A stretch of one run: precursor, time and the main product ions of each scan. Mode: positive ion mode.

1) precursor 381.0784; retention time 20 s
Mass | 98.9751 | 128.9857 | 158.9962 | 170.9967 | 177.0073 | 189.0076 | 201.0066 | 219.0175 | 237.0267 | 247.0485 | 265.0591 | 290.9933 | 334.9848 | 356.4234 | 363.0594 | 374.2404 | 381.0788
Height | 7 | 3 | 7 | 4 | 5 | 3 | 5 | 10 | 7 | 7 | 34 | 5 | 3 | 3 | 5 | 3 | 100

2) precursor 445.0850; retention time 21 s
Mass | 98.9752 | 110.9753 | 116.9856 | 128.9863 | 144.9806 | 146.9955 | 158.9963 | 162.9910 | 170.9963 | 174.9907 | 177.0070 | 189.0068 | 201.0070 | 207.0168 | 219.0172 | 231.0174 | 237.0275 | 249.0273 | 265.0225 | 279.0381 | 283.0323 | 309.0493
Height | 28 | 10 | 11 | 10 | 15 | 7 | 100 | 12 | 78 | 7 | 33 | 62 | 13 | 10 | 86 | 23 | 18 | 32 | 41 | 75 | 9 | 22

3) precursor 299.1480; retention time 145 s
Mass | 81.0698 | 95.0491 | 97.0648 | 99.0441 | 109.0646 | 111.0802 | 123.0804 | 125.0598 | 133.1010 | 135.0802 | 137.0597 | 137.0956 | 151.0755 | 151.1116 | 153.0544 | 153.0913 | 167.0702 | 181.0495 | 241.1071 | 253.0702 | 281.1350 | 299.1467
Height | 7 | 19 | 8 | 9 | 13 | 7 | 13 | 9 | 7 | 10 | 10 | 7 | 8 | 7 | 20 | 7 | 7 | 16 | 7 | 8 | 15 | 100

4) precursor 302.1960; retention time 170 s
Mass | 83.0491 | 86.0602 | 94.0651 | 95.0855 | 99.0441 | 109.1011 | 111.0805 | 127.0754 | 158.0811 | 171.0769 | 172.0798 | 182.0685 | 192.1374 | 220.1338 | 227.0661 | 236.1642 | 238.1436 | 242.0887 | 256.1535 | 267.1591 | 284.1848 | 302.1983
Height | 9 | 25 | 20 | 10 | 11 | 11 | 9 | 19 | 19 | 11 | 10 | 11 | 10 | 10 | 8 | 43 | 8 | 12 | 14 | 11 | 17 | 100

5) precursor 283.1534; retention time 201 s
Mass | 93.0698 | 95.0490 | 95.0853 | 97.0646 | 99.0439 | 101.0596 | 109.0647 | 111.0803 | 129.0544 | 137.0959 | 139.0751 | 145.1010 | 163.1115 | 165.0908 | 167.1066 | 187.1115 | 205.1220 | 223.1325 | 229.1219 | 247.1325 | 265.1431 | 283.1512
Height | 5 | 6 | 6 | 6 | 46 | 29 | 8 | 5 | 7 | 15 | 5 | 6 | 9 | 9 | 6 | 10 | 45 | 50 | 6 | 41 | 67 | 100

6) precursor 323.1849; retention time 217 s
Mass | 93.0698 | 95.0490 | 95.0854 | 97.0647 | 99.0440 | 105.0698 | 107.0855 | 109.0647 | 119.0854 | 121.1010 | 123.0803 | 135.0802 | 137.0960 | 149.0957 | 153.0908 | 161.0959 | 163.1115 | 205.1220 | 231.0646 | 287.1628 | 305.1732 | 323.1823
Height | 9 | 8 | 8 | 8 | 12 | 8 | 9 | 13 | 9 | 11 | 10 | 10 | 7 | 7 | 14 | 7 | 11 | 11 | 7 | 8 | 15 | 100

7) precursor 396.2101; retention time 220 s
Mass | 107.0854 | 125.0957 | 136.0506 | 148.0504 | 149.0590 | 218.1287 | 264.1703 | 360.2611
Height | 2 | 3 | 3 | 11 | 2 | 78 | 100 | 2

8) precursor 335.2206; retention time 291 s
Mass | 81.0700 | 85.0648 | 93.0699 | 95.0854 | 105.0698 | 107.0854 | 109.0648 | 111.0801 | 119.0853 | 121.1010 | 123.0803 | 125.0960 | 133.1011 | 145.1011 | 149.0959 | 151.1117 | 159.1165 | 163.1116 | 189.1271 | 299.2001 | 317.2101 | 335.2189
Height | 6 | 6 | 8 | 8 | 5 | 10 | 8 | 5 | 5 | 6 | 9 | 22 | 7 | 6 | 7 | 8 | 5 | 12 | 5 | 5 | 13 | 100

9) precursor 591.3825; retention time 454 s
Mass | 319.2242 | 375.2503 | 399.3080 | 591.3865
Height | 11 | 10 | 4 | 100

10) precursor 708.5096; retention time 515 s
Mass | 94.0837 | 201.2119 | 327.0767 | 328.0859 | 383.1405 | 439.2026 | 450.1072 | 479.2845 | 495.2650 | 496.2737 | 551.3275 | 607.3896 | 663.4562 | 664.4986
Height | 5 | 4 | 14 | 5 | 42 | 66 | 6 | 4 | 100 | 5 | 32 | 26 | 25 | 5

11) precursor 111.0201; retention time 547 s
Mass | 78.9906 | 88.0042 | 97.0095 | 106.0147
Height | 3 | 100 | 56 | 4

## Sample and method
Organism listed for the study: Homo sapiens
Instrument: Q Exactive
Preparation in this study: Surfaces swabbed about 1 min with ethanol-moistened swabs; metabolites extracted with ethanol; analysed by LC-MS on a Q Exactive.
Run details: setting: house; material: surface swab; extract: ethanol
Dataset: Homechem LCMS data
